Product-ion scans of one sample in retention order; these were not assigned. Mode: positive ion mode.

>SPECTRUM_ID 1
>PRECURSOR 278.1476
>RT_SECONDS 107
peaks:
* m=91.0540 h=38
* m=93.0698 h=43
* m=94.0716 h=4
* m=110.0975 h=49
* m=151.0422 h=100
* m=152.0449 h=10
* m=221.0820 h=4

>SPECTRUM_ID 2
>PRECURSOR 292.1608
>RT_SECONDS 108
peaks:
* m=91.0535 h=7
* m=92.0550 h=2
* m=93.0691 h=19
* m=95.0788 h=2
* m=124.1130 h=52
* m=125.1161 h=4
* m=147.0459 h=3
* m=151.0405 h=5
* m=292.1568 h=100

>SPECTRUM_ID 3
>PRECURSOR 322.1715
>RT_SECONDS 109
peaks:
* m=93.0667 h=18
* m=95.0810 h=6
* m=105.0730 h=5
* m=110.0962 h=6
* m=124.1140 h=49
* m=125.1168 h=10
* m=128.1059 h=5
* m=145.0295 h=13
* m=149.0629 h=5
* m=177.0521 h=11
* m=181.0530 h=6
* m=278.1401 h=21
* m=279.1444 h=7
* m=322.1683 h=100

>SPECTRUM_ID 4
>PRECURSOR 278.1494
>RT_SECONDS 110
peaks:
* m=91.0535 h=30
* m=93.0692 h=41
* m=110.0965 h=36
* m=151.0412 h=100
* m=152.0446 h=7

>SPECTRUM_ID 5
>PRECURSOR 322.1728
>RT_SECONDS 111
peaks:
* m=91.0505 h=7
* m=93.0670 h=35
* m=122.0560 h=6
* m=124.1134 h=100
* m=125.1115 h=21
* m=149.0648 h=7
* m=167.0673 h=9
* m=177.0532 h=9
* m=181.0497 h=12
* m=248.1251 h=11
* m=262.1491 h=6
* m=278.1417 h=23
* m=279.1438 h=9
* m=320.1727 h=16

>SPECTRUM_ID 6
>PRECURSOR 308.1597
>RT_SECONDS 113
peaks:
* m=91.0534 h=23
* m=93.0690 h=33
* m=110.0971 h=26
* m=153.0557 h=7
* m=181.0533 h=100
* m=182.0553 h=8

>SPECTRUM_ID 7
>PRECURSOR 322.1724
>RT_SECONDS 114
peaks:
* m=91.0521 h=13
* m=93.0684 h=29
* m=95.0830 h=6
* m=110.0968 h=5
* m=124.1129 h=100
* m=125.1159 h=5
* m=177.0568 h=6
* m=181.0496 h=24
* m=307.1394 h=4

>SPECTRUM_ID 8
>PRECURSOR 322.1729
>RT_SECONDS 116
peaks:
* m=91.0534 h=10
* m=93.0723 h=30
* m=110.0992 h=19
* m=121.0302 h=8
* m=124.1137 h=100
* m=125.1154 h=9
* m=137.0678 h=9
* m=145.0302 h=21
* m=177.0573 h=35
* m=181.0514 h=20
* m=250.0612 h=9
* m=304.1544 h=9
* m=305.1733 h=8
* m=320.1862 h=31

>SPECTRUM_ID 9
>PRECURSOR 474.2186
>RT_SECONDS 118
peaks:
* m=124.1122 h=15
* m=125.1173 h=12
* m=147.0477 h=12
* m=177.0561 h=24
* m=183.1414 h=9
* m=221.0823 h=100
* m=222.0884 h=12
* m=292.2320 h=12
* m=293.2345 h=13
* m=310.1936 h=8
* m=417.1419 h=9
* m=470.2664 h=18
* m=471.2727 h=37
* m=474.2135 h=24

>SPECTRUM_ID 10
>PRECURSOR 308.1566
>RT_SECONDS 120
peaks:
* m=91.0536 h=37
* m=93.0689 h=47
* m=94.0676 h=9
* m=110.0959 h=10
* m=123.1078 h=8
* m=124.1107 h=59
* m=137.0591 h=22
* m=140.1075 h=38
* m=151.0430 h=19
* m=177.0549 h=13
* m=181.0509 h=100
* m=182.0612 h=13
* m=250.0703 h=9
* m=288.1689 h=13

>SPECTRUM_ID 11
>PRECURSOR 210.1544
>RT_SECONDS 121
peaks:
* m=91.0521 h=33
* m=93.0686 h=43
* m=94.0607 h=5
* m=95.0806 h=12
* m=108.0803 h=4
* m=109.0654 h=8
* m=124.1156 h=100
* m=125.1191 h=5
* m=168.0788 h=6
* m=195.1285 h=4

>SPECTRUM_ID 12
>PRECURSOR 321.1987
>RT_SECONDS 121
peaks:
* m=91.0518 h=17
* m=93.0674 h=33
* m=103.0533 h=22
* m=124.1127 h=52
* m=131.0511 h=39
* m=145.0289 h=28
* m=149.0626 h=14
* m=167.0710 h=19
* m=177.0568 h=33
* m=302.1411 h=15
* m=304.1551 h=27
* m=316.1563 h=100
* m=317.1630 h=77
* m=318.1719 h=58

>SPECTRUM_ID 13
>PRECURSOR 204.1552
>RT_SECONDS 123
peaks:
* m=91.0512 h=33
* m=93.0681 h=51
* m=94.0696 h=17
* m=95.0840 h=26
* m=96.0790 h=27
* m=99.0426 h=44
* m=100.0495 h=27
* m=108.0803 h=10
* m=113.0604 h=23
* m=124.1127 h=100
* m=125.0694 h=8
* m=126.0727 h=9
* m=140.1073 h=41
* m=175.1263 h=9

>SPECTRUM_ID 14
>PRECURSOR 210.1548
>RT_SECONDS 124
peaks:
* m=91.0516 h=73
* m=93.0685 h=63
* m=94.0680 h=18
* m=96.0833 h=10
* m=97.0824 h=5
* m=110.0308 h=7
* m=110.0977 h=10
* m=122.0949 h=6
* m=124.1118 h=100
* m=125.1159 h=15

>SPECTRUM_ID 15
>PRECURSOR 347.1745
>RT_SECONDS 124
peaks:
* m=91.0529 h=13
* m=93.0681 h=35
* m=119.0816 h=4
* m=122.0398 h=6
* m=124.1130 h=100
* m=125.1191 h=5
* m=132.0582 h=5
* m=137.0619 h=11
* m=175.0368 h=8
* m=331.1673 h=55
* m=333.1470 h=5
* m=347.1727 h=24

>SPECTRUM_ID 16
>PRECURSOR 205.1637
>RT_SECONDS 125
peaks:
* m=91.0510 h=33
* m=93.0690 h=36
* m=95.0795 h=6
* m=96.0801 h=7
* m=99.0448 h=22
* m=100.0496 h=29
* m=109.0970 h=8
* m=124.1134 h=100
* m=125.1153 h=19
* m=127.0714 h=5
* m=131.0492 h=6
* m=140.1080 h=69
* m=141.1098 h=15
* m=197.1441 h=6

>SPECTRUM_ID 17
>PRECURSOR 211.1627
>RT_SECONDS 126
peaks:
* m=91.0531 h=32
* m=92.0548 h=5
* m=93.0689 h=59
* m=95.0797 h=7
* m=124.1135 h=100
* m=125.1140 h=12
* m=211.1598 h=7

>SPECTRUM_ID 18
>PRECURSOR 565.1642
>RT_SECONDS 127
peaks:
* m=295.0614 h=44
* m=307.0629 h=39
* m=325.0702 h=84
* m=337.0707 h=66
* m=349.0714 h=32
* m=355.0811 h=31
* m=379.0833 h=100
* m=391.0876 h=42
* m=397.0919 h=56
* m=403.0807 h=44
* m=409.0921 h=39
* m=421.0939 h=33
* m=427.1013 h=39
* m=457.1076 h=34

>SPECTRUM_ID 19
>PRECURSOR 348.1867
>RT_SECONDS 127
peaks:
* m=91.0540 h=7
* m=93.0687 h=7
* m=95.0808 h=4
* m=117.0329 h=3
* m=124.1120 h=51
* m=125.1149 h=9
* m=147.0497 h=4
* m=175.0434 h=6
* m=207.0719 h=4
* m=211.1600 h=19
* m=298.2039 h=4
* m=334.1690 h=2
* m=348.1830 h=100

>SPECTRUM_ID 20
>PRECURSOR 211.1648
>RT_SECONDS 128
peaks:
* m=91.0527 h=24
* m=92.0557 h=4
* m=93.0683 h=51
* m=94.0720 h=7
* m=95.0828 h=10
* m=96.0795 h=6
* m=109.0856 h=4
* m=124.1134 h=100
* m=125.1180 h=9

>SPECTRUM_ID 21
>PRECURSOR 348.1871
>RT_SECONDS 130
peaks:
* m=91.0533 h=8
* m=93.0682 h=12
* m=95.0833 h=2
* m=124.1127 h=44
* m=125.1133 h=4
* m=145.0333 h=3
* m=163.0470 h=3
* m=175.0390 h=3
* m=176.0723 h=2
* m=207.0692 h=5
* m=221.0508 h=2
* m=330.1378 h=6
* m=333.1603 h=2
* m=348.1822 h=100

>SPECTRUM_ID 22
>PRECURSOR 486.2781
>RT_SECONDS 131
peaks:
* m=96.0805 h=5
* m=124.1138 h=64
* m=125.1156 h=5
* m=322.2027 h=37
* m=323.2057 h=8
* m=324.2188 h=100
* m=325.2213 h=21
* m=468.2583 h=10
* m=484.2532 h=42

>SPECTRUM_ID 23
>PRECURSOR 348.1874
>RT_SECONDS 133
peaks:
* m=91.0524 h=8
* m=93.0680 h=32
* m=94.0706 h=9
* m=96.0800 h=5
* m=117.0311 h=8
* m=120.0800 h=5
* m=124.1128 h=100
* m=125.1151 h=8
* m=145.0299 h=9
* m=147.0901 h=6
* m=177.0523 h=6
* m=207.0728 h=7
* m=293.1201 h=6
* m=333.1591 h=11

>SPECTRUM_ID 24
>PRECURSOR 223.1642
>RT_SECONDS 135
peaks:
* m=91.0517 h=19
* m=93.0683 h=43
* m=95.0840 h=8
* m=96.0786 h=15
* m=98.0977 h=4
* m=109.0847 h=5
* m=124.1131 h=100
* m=125.1141 h=13
* m=135.0779 h=4
* m=140.1062 h=24
* m=141.1063 h=6

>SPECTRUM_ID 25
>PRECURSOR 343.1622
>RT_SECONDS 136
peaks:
* m=91.0504 h=11
* m=103.0547 h=12
* m=105.0706 h=10
* m=119.0802 h=12
* m=122.0405 h=13
* m=124.1129 h=20
* m=129.0744 h=10
* m=132.0584 h=13
* m=137.0602 h=100
* m=147.0762 h=11
* m=160.0568 h=18
* m=175.0772 h=39
* m=179.0795 h=9
* m=233.0919 h=14

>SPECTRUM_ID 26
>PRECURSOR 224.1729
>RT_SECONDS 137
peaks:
* m=91.0529 h=19
* m=93.0688 h=35
* m=95.0806 h=5
* m=96.0793 h=15
* m=124.1138 h=100
* m=125.1155 h=9
* m=140.1081 h=14

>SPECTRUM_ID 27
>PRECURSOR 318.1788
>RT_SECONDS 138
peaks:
* m=91.0510 h=21
* m=93.0678 h=25
* m=95.0804 h=16
* m=119.0899 h=14
* m=124.1126 h=100
* m=125.1237 h=8
* m=133.0835 h=9
* m=142.1251 h=10
* m=150.0778 h=6
* m=223.1585 h=8
* m=224.1654 h=28
* m=241.0974 h=7
* m=303.1530 h=6
* m=304.1511 h=8

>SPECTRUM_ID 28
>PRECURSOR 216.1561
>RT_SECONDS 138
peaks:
* m=91.0524 h=52
* m=92.0573 h=6
* m=93.0684 h=78
* m=94.0697 h=8
* m=95.0804 h=5
* m=96.0787 h=13
* m=107.0861 h=11
* m=110.0967 h=21
* m=124.1131 h=100
* m=125.1150 h=11
* m=135.0807 h=12
* m=140.1076 h=33
* m=141.1104 h=5
* m=142.1224 h=8

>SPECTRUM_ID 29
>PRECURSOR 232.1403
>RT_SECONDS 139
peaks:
* m=91.0527 h=36
* m=92.0559 h=5
* m=93.0681 h=74
* m=94.0690 h=6
* m=105.0342 h=100
* m=106.0347 h=6
* m=110.0969 h=68
* m=111.1008 h=4

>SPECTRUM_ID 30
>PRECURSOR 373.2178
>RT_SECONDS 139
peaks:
* m=91.0528 h=20
* m=93.0702 h=41
* m=110.0963 h=30
* m=124.1136 h=100
* m=125.1158 h=14
* m=140.1117 h=12
* m=151.0401 h=29
* m=223.1595 h=15
* m=224.1667 h=53
* m=278.1411 h=54
* m=279.1464 h=10
* m=322.2100 h=13
* m=324.2214 h=21
* m=369.2449 h=13

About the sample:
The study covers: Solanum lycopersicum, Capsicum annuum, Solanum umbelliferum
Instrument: micrOTOF-Q II
Preparation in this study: Tissue extracted in 2:2:1 ethyl acetate:methanol:water with bead beating, dried, resuspended in 9:1 methanol:water; Agilent 1290 UHPLC, C18 Kinetex column, Bruker QTOF ESI positive, DDA.
Sample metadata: material: stem; extract: ethyl acetate:methanol:water 2:2:1
Data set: 3D Nightshades MTQ
